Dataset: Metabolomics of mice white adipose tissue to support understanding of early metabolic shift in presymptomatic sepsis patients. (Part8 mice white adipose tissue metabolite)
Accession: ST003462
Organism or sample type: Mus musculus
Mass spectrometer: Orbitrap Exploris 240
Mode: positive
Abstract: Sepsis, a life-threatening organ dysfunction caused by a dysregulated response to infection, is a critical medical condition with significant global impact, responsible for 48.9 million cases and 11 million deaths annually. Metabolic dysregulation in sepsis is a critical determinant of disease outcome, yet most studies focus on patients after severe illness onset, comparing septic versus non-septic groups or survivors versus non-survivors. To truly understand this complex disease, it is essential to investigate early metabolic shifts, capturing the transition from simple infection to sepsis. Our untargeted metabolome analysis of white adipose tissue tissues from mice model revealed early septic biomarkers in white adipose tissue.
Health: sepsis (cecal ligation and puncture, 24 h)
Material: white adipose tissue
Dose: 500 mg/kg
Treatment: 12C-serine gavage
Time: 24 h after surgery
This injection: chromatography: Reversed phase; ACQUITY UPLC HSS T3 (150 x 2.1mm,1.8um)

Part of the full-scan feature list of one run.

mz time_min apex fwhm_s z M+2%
146.118 4.38 4.5e5 9 1 -
139.050 4.38 4.2e5 3 - -
121.040 4.38 2.5e5 3 - -
75.044 4.38 1.1e5 11 - -
119.070 4.38 7.1e4 11 - -
226.082 4.39 5.7e5 3 - -
112.051 4.39 3.4e5 3 - -
262.129 4.39 3.3e5 3 - -
148.977 4.39 1.9e5 83 - -
83.060 4.39 9.6e4 30 - -
93.055 4.39 5.8e4 11 - -
182.081 4.41 4.1e5 3 - -
165.055 4.41 1.9e5 3 - -
136.076 4.41 9.2e4 4 - -
191.972 4.45 3.0e5 150 - -
79.956 4.45 8.0e4 72 - -
132.958 4.46 5.7e5 15 - -
261.094 4.47 3.7e5 4 - -
239.112 4.47 2.8e5 2 - -
256.139 4.47 2.4e5 3 - -
145.050 4.47 1.2e5 4 - -
85.028 4.47 8.6e4 4 - -
163.060 4.47 6.1e4 4 - -
114.091 4.48 2.8e5 19 - -
74.060 4.50 4.0e5 4 1 -
88.076 4.51 2.6e5 7 - -
307.083 4.51 2.2e5 2 - -
613.159 4.51 1.0e5 2 - -
213.123 4.51 5.7e4 14 - -
84.044 4.52 1.8e5 145 - -
203.178 4.52 1.6e5 2 - -
102.091 4.52 1.4e5 3 - -
204.979 4.52 5.4e4 3 - -
261.144 4.53 2.2e5 2 - -
282.120 4.53 6.4e4 3 - -
511.200 4.54 6.2e4 3 - -
153.041 4.55 4.0e5 4 - -
114.091 4.60 3.0e5 11 - -
113.035 4.60 2.9e5 3 - -
268.154 4.60 5.9e4 8 - -
267.059 4.61 2.3e5 3 - -
154.123 4.61 2.0e5 3 - -
118.123 4.61 1.7e5 3 - -
96.081 4.61 1.1e5 3 - -
172.147 4.61 1.0e5 3 - -
153.139 4.61 7.8e4 3 - -
88.076 4.62 2.7e5 3 - -
86.060 4.66 1.8e5 4 - -
196.181 4.67 4.2e5 3 1 -
210.112 4.67 2.0e5 9 1 12
88.076 4.69 2.9e5 6 - -
96.044 4.69 1.7e5 44 - -
128.107 4.71 6.2e4 245 - -
202.004 4.72 1.4e5 3 - -
124.053 4.72 9.5e4 3 - -
204.002 4.72 6.4e4 3 - -
200.074 4.72 6.2e4 3 - -
159.113 4.72 5.4e4 244 - -
250.144 4.73 1.9e5 8 - -
252.123 4.73 1.6e5 13 1 -
135.044 4.74 6.1e4 8 - -
172.170 4.75 8.6e4 13 - -
464.722 4.77 5.6e4 85 - -
198.209 4.78 1.0e5 3 - -
230.175 4.78 8.9e4 2 - -
177.076 4.80 8.1e4 19 - -
89.071 4.80 8.0e4 150 - -
236.128 4.83 3.3e5 12 1 -
229.155 4.83 8.2e4 4 - -
218.175 4.83 7.5e4 3 - -
156.138 4.84 3.6e5 4 - -
276.144 4.85 1.2e5 3 - -
217.068 4.86 9.2e4 20 - -
386.113 4.86 8.4e4 3 - -
431.819 4.87 8.3e4 72 - -
212.206 4.89 1.8e5 4 2 -
283.263 4.90 5.5e4 244 - -
104.963 4.92 1.8e5 45 - -
238.144 4.94 3.1e5 14 - -
153.066 4.94 1.7e5 4 - -
117.055 4.94 1.3e5 21 - -
178.123 4.97 1.1e5 11 1 -
246.206 5.01 1.8e5 3 - -
203.139 5.01 6.9e4 3 - -
159.013 5.02 1.1e5 109 - -
254.139 5.02 5.6e4 17 - -
307.044 5.05 5.2e5 3 - -
262.165 5.05 4.3e5 3 - -
348.036 5.05 2.0e5 3 - -
138.043 5.05 1.4e5 3 - -
274.201 5.05 1.3e5 3 - -
153.066 5.05 1.2e5 3 - -
350.034 5.05 7.5e4 3 - -
114.066 5.05 7.1e4 72 - -
282.170 5.05 6.1e4 8 - -
310.176 5.06 6.7e4 8 - -
245.100 5.09 4.3e5 23 1 -
199.180 5.11 3.8e5 8 1 -
284.099 5.12 2.8e5 3 - -
152.057 5.12 2.6e5 4 - -
246.206 5.12 1.3e5 3 - -
485.811 5.12 7.5e4 72 - -
271.075 5.14 1.7e5 4 - -
161.081 5.14 1.4e5 3 - -
83.049 5.14 7.0e4 40 - -
130.159 5.14 6.9e4 12 - -
173.078 5.15 2.3e5 4 - -
133.086 5.15 2.0e5 4 - -
168.123 5.15 1.8e5 4 - -
187.144 5.15 1.5e5 3 - -
434.189 5.16 1.1e5 3 - -
213.160 5.16 7.4e4 38 - -
115.075 5.18 1.4e5 30 - -
485.359 5.19 3.4e5 2 - -
236.128 5.19 3.0e5 10 1 -
99.044 5.21 3.3e5 3 - -
71.049 5.21 5.8e4 6 - -
163.123 5.23 6.2e4 4 - -
160.076 5.27 3.1e5 3 - -
152.057 5.27 1.3e5 6 - -
165.031 5.28 2.8e5 8 1 -
104.963 5.28 1.9e5 96 - -
150.969 5.29 6.1e5 52 - -
240.144 5.29 1.4e5 6 - -
149.961 5.29 1.1e5 143 - -
131.070 5.30 1.2e5 24 - -
224.122 5.30 1.2e5 28 - -
149.081 5.30 8.9e4 23 - -
302.196 5.34 4.6e5 3 - -
88.076 5.34 3.2e5 44 - -
122.096 5.34 8.0e4 8 - -
307.065 5.35 3.1e5 3 - -
255.207 5.35 1.1e5 2 - -
290.160 5.37 1.9e5 3 - -
276.180 5.37 5.9e4 3 - -
250.144 5.38 3.1e5 6 1 -
276.108 5.38 1.8e5 11 - -
220.146 5.38 1.1e5 3 - -
101.060 5.40 1.1e5 42 - -
81.148 5.40 1.1e5 3 - -
97.169 5.41 1.3e5 3 - -
132.138 5.41 5.3e4 11 - -
116.986 5.42 6.4e4 41 - -
281.912 5.42 5.8e4 53 - -
88.112 5.45 9.4e4 4 - -
144.138 5.47 2.1e5 3 - -
314.850 5.47 6.7e4 59 - -
252.109 5.48 3.6e5 5 1 -
138.128 5.48 1.6e5 4 - -
136.062 5.48 1.3e5 12 - -
278.889 5.48 5.4e4 44 - -
239.149 5.49 2.7e5 3 - -
119.959 5.51 1.7e5 125 - -
258.089 5.51 1.4e5 3 - -
868.340 5.51 6.7e4 4 - -
273.063 5.51 6.6e4 3 - -
612.263 5.52 6.1e5 3 2 -
558.341 5.52 6.0e5 3 - -
175.134 5.52 5.0e5 3 - -
600.771 5.52 5.0e5 3 - -
687.333 5.52 4.7e5 3 2 -
138.093 5.52 4.7e5 3 - -
801.361 5.52 4.6e5 3 1 -
611.761 5.52 4.2e5 3 - -
595.288 5.52 3.8e5 3 - -
973.484 5.52 3.7e5 3 1 -
679.349 5.52 3.4e5 3 2 -
697.821 5.52 3.2e5 3 2 -
811.851 5.52 3.0e5 3 2 -
446.182 5.52 2.9e5 3 - -
628.233 5.52 2.7e5 3 - -
479.763 5.52 2.7e5 3 - -
623.255 5.52 2.5e5 3 2 -
792.873 5.52 2.5e5 3 2 -
800.357 5.52 2.3e5 3 2 -
136.081 5.52 2.3e5 3 - -
686.832 5.52 2.3e5 3 - -
423.167 5.52 2.2e5 3 - -
813.354 5.52 2.2e5 3 - -
600.273 5.52 2.1e5 3 - -
129.128 5.52 2.1e5 3 - -
627.733 5.52 2.1e5 3 - -
611.260 5.52 2.1e5 3 - -
629.235 5.52 2.0e5 3 - -
400.178 5.52 1.9e5 3 - -
604.276 5.52 1.8e5 3 2 -
113.087 5.52 1.7e5 3 - -
773.395 5.52 1.7e5 3 - -
291.064 5.52 1.6e5 4 - -
156.126 5.52 1.6e5 3 - -
447.189 5.52 1.5e5 3 - -
273.054 5.52 1.5e5 3 - -
674.239 5.52 1.4e5 3 - -
315.065 5.52 1.4e5 3 - -
572.299 5.52 1.4e5 3 - -
130.138 5.52 1.4e5 3 - -
768.417 5.52 1.4e5 3 - -
437.162 5.52 1.3e5 3 - -
110.098 5.52 1.3e5 3 - -
155.097 5.52 1.3e5 3 - -
385.213 5.52 1.2e5 3 - -
794.877 5.52 1.2e5 3 - -
305.080 5.52 1.1e5 3 - -
108.086 5.52 1.1e5 3 - -
664.172 5.52 1.0e5 3 - -
972.482 5.52 1.0e5 3 - -
272.066 5.52 9.5e4 3 - -
218.101 5.52 9.4e4 3 - -
917.888 5.52 7.6e4 4 - -
98.098 5.52 7.2e4 3 - -
233.175 5.52 7.1e4 120 - -
82.071 5.52 6.7e4 3 - -
551.147 5.52 5.5e4 3 - -
195.112 5.54 2.3e5 3 - -
172.124 5.54 2.1e5 3 - -
136.022 5.54 1.3e5 314 - -
112.081 5.54 1.0e5 3 - -
212.092 5.54 6.9e4 3 - -
278.057 5.54 6.3e4 3 - -
406.012 5.54 6.2e4 5 - -
100.076 5.55 2.4e5 19 - -
225.196 5.55 1.6e5 4 - -
391.997 5.55 1.1e5 5 - -
296.043 5.55 9.6e4 5 - -
114.066 5.55 8.3e4 6 - -
127.050 5.56 7.2e4 6 - -
191.091 5.56 6.7e4 3 - -
209.102 5.57 3.8e5 4 1 -
265.080 5.57 1.4e5 3 - -
163.096 5.57 1.2e5 3 - -
231.084 5.57 9.0e4 3 - -
149.060 5.57 6.4e4 2 - -
208.133 5.58 2.9e5 5 1 -
184.170 5.58 1.0e5 3 - -
128.128 5.58 6.4e4 4 - -
384.772 5.59 5.7e5 3 2 -
247.115 5.59 6.5e4 3 - -
221.170 5.60 3.2e5 2 - -
114.066 5.60 7.5e4 6 - -
300.217 5.62 4.2e5 3 - -
263.889 5.62 1.4e5 66 - -
222.149 5.63 2.5e5 4 1 -
136.112 5.63 8.3e4 10 - -
241.154 5.63 6.1e4 6 - -
464.723 5.63 5.4e4 64 - -
264.159 5.64 1.2e5 3 - -
467.348 5.64 1.0e5 3 - -
120.102 5.64 9.0e4 158 - -
234.177 5.64 8.9e4 3 - -
193.138 5.64 8.7e4 3 - -
484.828 5.64 6.3e4 34 - -
180.102 5.66 8.3e4 6 - -
177.112 5.67 3.3e5 4 - -
107.070 5.67 2.3e5 61 - -
212.149 5.67 7.4e4 4 - -
217.105 5.68 3.6e5 4 1 -
241.215 5.68 2.1e5 4 - -
114.066 5.68 6.8e4 14 - -
251.077 5.70 1.0e5 3 - -
137.046 5.70 9.9e4 4 - -
264.873 5.73 1.8e5 66 - -
250.144 5.74 8.1e4 10 - -
768.537 5.74 7.2e4 4 - -
179.091 5.74 5.5e4 5 - -
431.819 5.74 5.4e4 21 - -
300.202 5.76 3.7e5 3 - -
283.175 5.76 1.9e5 3 - -
264.188 5.76 1.4e5 3 - -
293.191 5.76 7.7e4 3 - -
664.786 5.78 1.5e5 5 2 -
242.100 5.79 5.7e5 3 - -
202.107 5.79 2.6e5 3 - -
90.055 5.79 1.7e5 3 - -
269.159 5.80 5.2e5 5 1 -
184.097 5.80 9.2e4 3 - -
257.180 5.80 7.8e4 3 - -
265.196 5.80 7.3e4 3 - -
286.186 5.80 5.7e4 4 - -
234.178 5.82 2.9e5 3 - -
193.138 5.82 2.7e5 2 - -
467.348 5.82 2.0e5 3 - -
206.139 5.84 2.4e5 4 1 -
163.977 5.84 2.3e5 119 - -
441.332 5.84 1.0e5 3 - -
517.778 5.84 5.3e4 64 - -
254.094 5.85 1.7e5 3 - -
165.112 5.85 1.0e5 5 - -
284.134 5.85 7.4e4 2 - -
485.811 5.85 5.9e4 38 - -
181.072 5.85 5.5e4 4 - -
285.217 5.86 6.8e4 4 - -
137.970 5.86 5.5e4 37 - -
115.039 5.87 1.7e5 5 - -
252.109 5.88 1.6e5 4 - -
362.759 5.89 8.8e4 3 - -
157.083 5.91 1.3e5 6 - -
269.159 5.92 3.8e5 3 1 -
270.155 5.92 2.3e5 3 - -
292.201 5.92 1.5e5 3 - -
235.118 5.92 8.4e4 3 - -
255.207 5.92 6.7e4 4 - -
207.123 5.92 5.4e4 3 - -
258.170 5.93 3.3e5 3 - -
300.199 5.93 1.5e5 3 - -
375.767 5.93 1.1e5 3 2 -
599.390 5.93 7.7e4 3 - -
159.102 5.94 3.5e5 3 - -
264.188 5.94 2.8e5 3 - -
293.191 5.94 2.4e5 3 - -
85.065 5.94 1.8e5 3 - -
71.049 5.94 8.1e4 4 - -
95.060 5.95 1.8e5 6 - -
526.361 5.96 4.2e5 4 1 -
344.228 5.96 3.6e5 3 - -
304.175 5.96 1.2e5 156 1 -
201.110 5.96 9.1e4 4 - -
142.086 5.96 6.7e4 10 - -
130.147 5.98 2.2e5 3 - -
113.120 5.98 1.9e5 3 - -
198.185 5.98 5.8e4 124 - -
165.112 5.99 1.7e5 4 - -
183.149 5.99 1.6e5 3 - -
103.075 5.99 8.3e4 4 - -
199.108 5.99 5.4e4 5 - -
177.112 6.00 2.3e5 3 - -
173.961 6.00 7.9e4 148 - -
255.232 6.00 6.8e4 313 - -
261.131 6.01 3.1e5 3 - -
167.091 6.01 2.0e5 67 - -
186.112 6.01 1.0e5 3 - -
362.759 6.02 2.0e5 3 2 -
178.134 6.02 1.5e5 4 - -
195.113 6.02 5.5e4 4 - -
351.243 6.03 4.8e5 4 3 -
526.863 6.03 2.7e5 4 1 -
375.767 6.03 2.3e5 4 2 -
263.684 6.03 9.1e4 4 - -
157.086 6.03 9.0e4 3 - -
269.197 6.03 7.1e4 3 - -
263.935 6.03 5.4e4 6 - -
313.186 6.05 3.7e5 4 1 -
208.133 6.05 1.3e5 6 - -
142.159 6.05 1.0e5 3 - -
692.379 6.05 7.7e4 3 - -
292.201 6.06 2.6e5 3 - -
330.212 6.06 1.6e5 5 - -
347.145 6.07 1.6e5 3 - -
157.083 6.08 2.6e5 7 - -
171.114 6.08 7.3e4 3 - -
168.138 6.08 6.4e4 12 - -
328.160 6.09 1.9e5 3 - -
434.780 6.09 8.3e4 5 - -
404.706 6.10 1.0e5 3 - -
388.254 6.12 3.1e5 3 - -
117.091 6.12 2.9e5 8 - -
158.027 6.12 2.1e5 314 - -
203.091 6.12 1.1e5 3 - -
152.128 6.12 8.7e4 8 - -
66.600 6.12 6.5e4 3 - -
222.149 6.13 3.9e5 3 - -
113.096 6.13 3.7e5 5 1 -
158.118 6.13 3.3e5 5 1 -
203.139 6.13 2.0e5 5 - -
115.075 6.13 1.8e5 4 - -
177.112 6.13 1.7e5 3 - -
95.086 6.13 1.5e5 7 - -
175.036 6.13 5.7e4 313 - -
219.123 6.13 5.5e4 9 - -
313.186 6.14 3.3e5 3 - -
241.095 6.14 7.2e4 5 - -
125.108 6.14 6.4e4 8 - -
297.154 6.15 6.2e5 3 - -
405.777 6.15 8.7e4 5 - -
334.730 6.15 7.5e4 7 - -
227.089 6.15 5.5e4 7 - -
188.071 6.16 4.7e5 3 - -
205.097 6.16 3.0e5 3 - -
445.636 6.16 2.1e5 7 3 -
282.170 6.16 1.9e5 3 - -
667.950 6.16 7.6e4 6 2 -
179.128 6.17 1.7e5 3 - -
184.144 6.17 1.0e5 5 - -
201.110 6.17 5.8e4 3 - -
708.076 6.18 4.5e5 3 3 -
531.560 6.18 2.4e5 3 - -
531.309 6.18 2.3e5 3 2 -
612.665 6.18 1.9e5 3 - -
87.044 6.18 1.2e5 9 - -
334.479 6.18 6.5e4 7 2 -
96.159 6.18 5.6e4 5 - -
114.055 6.18 5.5e4 66 - -
209.138 6.19 3.9e5 3 - -
433.791 6.19 1.1e5 4 2 -
177.076 6.19 1.1e5 4 - -
215.093 6.19 9.5e4 332 - -
143.070 6.19 5.3e4 15 - -
419.316 6.20 7.7e4 313 - -
160.133 6.20 5.4e4 5 - -
113.060 6.22 3.8e5 66 - -
171.115 6.22 2.6e5 3 - -
